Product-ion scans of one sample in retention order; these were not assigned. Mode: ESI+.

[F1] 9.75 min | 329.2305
mz rel_int
94.0609 0.12
114.0923 0.11
148.1057 0.11
155.1098 0.17
211.1554 0.12
246.2112 0.14
248.1553 0.12
261.1071 0.13
267.0515 0.10
267.1575 0.10
283.1444 0.12
283.8808 0.14
295.1862 0.10
309.2336 0.14
311.2155 0.10
327.2159 0.12
327.2474 0.15
329.2294 1.00

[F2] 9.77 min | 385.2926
mz rel_int
80.9460 0.08
95.0835 0.10
97.0625 0.07
109.0983 0.09
151.1526 0.06
175.1511 0.06
195.1373 0.07
205.1483 0.08
213.1271 0.08
233.1620 0.08
250.1478 0.06
255.1246 0.07
256.2181 0.07
327.1042 0.08
383.2127 0.08
383.2750 0.10
383.3029 0.08
385.2916 1.00

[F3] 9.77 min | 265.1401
mz rel_int
135.1113 0.11
194.0723 0.10
198.0726 0.13
198.1034 0.09
206.0871 0.09
206.1128 0.10
207.1015 0.13
207.1301 0.12
224.1316 0.11
226.0677 0.09
244.0446 0.17
247.1040 0.08
247.1321 0.11
247.2218 0.12
249.1469 0.09
263.1604 0.09
263.2346 0.09
265.1410 1.00

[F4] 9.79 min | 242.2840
mz rel_int
82.9453 0.10
107.9611 0.12
131.0655 0.16
142.1600 0.24
143.1560 0.10
158.9697 0.13
159.0700 0.15
160.9082 0.12
171.9895 0.09
173.1038 0.29
175.0377 0.11
184.0408 0.16
186.2183 0.26
200.0947 0.12
207.1012 0.13
225.1380 0.11
240.7818 0.10
242.2821 1.00

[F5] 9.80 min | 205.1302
mz rel_int
87.0422 0.29
101.0567 0.58
127.0836 0.20
144.0971 0.16
149.1038 0.17
158.0861 0.19
162.1083 0.18
162.9878 0.11
164.0963 0.24
164.1192 0.20
166.0938 0.17
177.1006 0.19
178.1227 0.39
179.1224 0.18
189.1434 0.29
190.0934 0.10
198.9883 0.19
205.1306 1.00

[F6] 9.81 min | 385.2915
mz rel_int
97.0671 0.11
109.0650 0.14
109.1003 0.10
154.1095 0.09
158.9722 0.10
216.9282 0.11
219.1711 0.11
273.0851 0.11
316.0700 0.20
318.0879 0.09
345.1588 0.10
351.2651 0.10
368.2056 0.09
383.2336 0.10
383.2752 0.24
383.3067 0.15
383.4438 0.10
385.2907 1.00

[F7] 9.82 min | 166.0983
mz rel_int
107.0615 0.16
108.0562 0.08
124.0862 0.22
125.0841 0.12
137.0080 0.12
148.0870 0.21
166.0951 1.00

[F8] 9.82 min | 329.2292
mz rel_int
100.0751 0.09
124.0893 0.10
135.0049 0.09
172.0756 0.10
172.0965 0.10
177.1298 0.13
190.0414 0.10
190.0934 0.14
191.0683 0.10
203.0670 0.11
210.1335 0.09
211.1693 0.12
216.1150 0.10
285.1243 0.08
289.1541 0.10
293.2174 0.10
327.2425 0.10
329.2285 1.00

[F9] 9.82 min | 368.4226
mz rel_int
191.0650 0.07
222.1330 0.10
231.0627 0.07
233.0737 0.07
234.0368 0.07
245.2041 0.08
254.1037 0.09
271.1502 0.07
300.1895 0.07
302.9203 0.08
310.1425 0.08
322.1571 0.08
324.8998 0.07
328.2481 0.07
329.2322 0.07
351.2726 0.16
366.1865 0.07
368.4258 1.00

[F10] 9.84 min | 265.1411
mz rel_int
99.0398 0.14
124.0497 0.10
128.9531 0.13
161.0825 0.12
164.0762 0.13
175.0591 0.10
181.1346 0.13
195.1013 0.13
196.0632 0.17
205.0752 0.09
205.1236 0.18
206.1071 0.13
206.9414 0.13
207.1273 0.24
249.1425 0.26
263.1895 0.12
265.1391 1.00

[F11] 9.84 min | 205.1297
mz rel_int
82.0588 0.14
87.0434 0.16
101.0582 0.15
135.9701 0.13
144.1070 0.17
148.0693 0.12
148.0959 0.15
149.0992 0.15
154.8486 0.11
161.1128 0.12
162.0630 0.15
162.9018 0.12
164.1149 0.13
172.0029 0.11
177.1169 0.11
178.1316 0.12
182.0857 0.13
205.1322 1.00

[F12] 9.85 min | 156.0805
mz rel_int
95.0836 0.15
113.0816 0.16
139.0520 0.11
154.0629 0.09
156.0787 1.00

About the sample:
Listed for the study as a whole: Homo sapiens, environmental samples
Mass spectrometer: maXis
Preparation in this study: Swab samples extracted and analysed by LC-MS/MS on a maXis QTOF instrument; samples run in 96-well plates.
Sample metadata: material: house floor surface
Study: Amazon skin and environmental samples
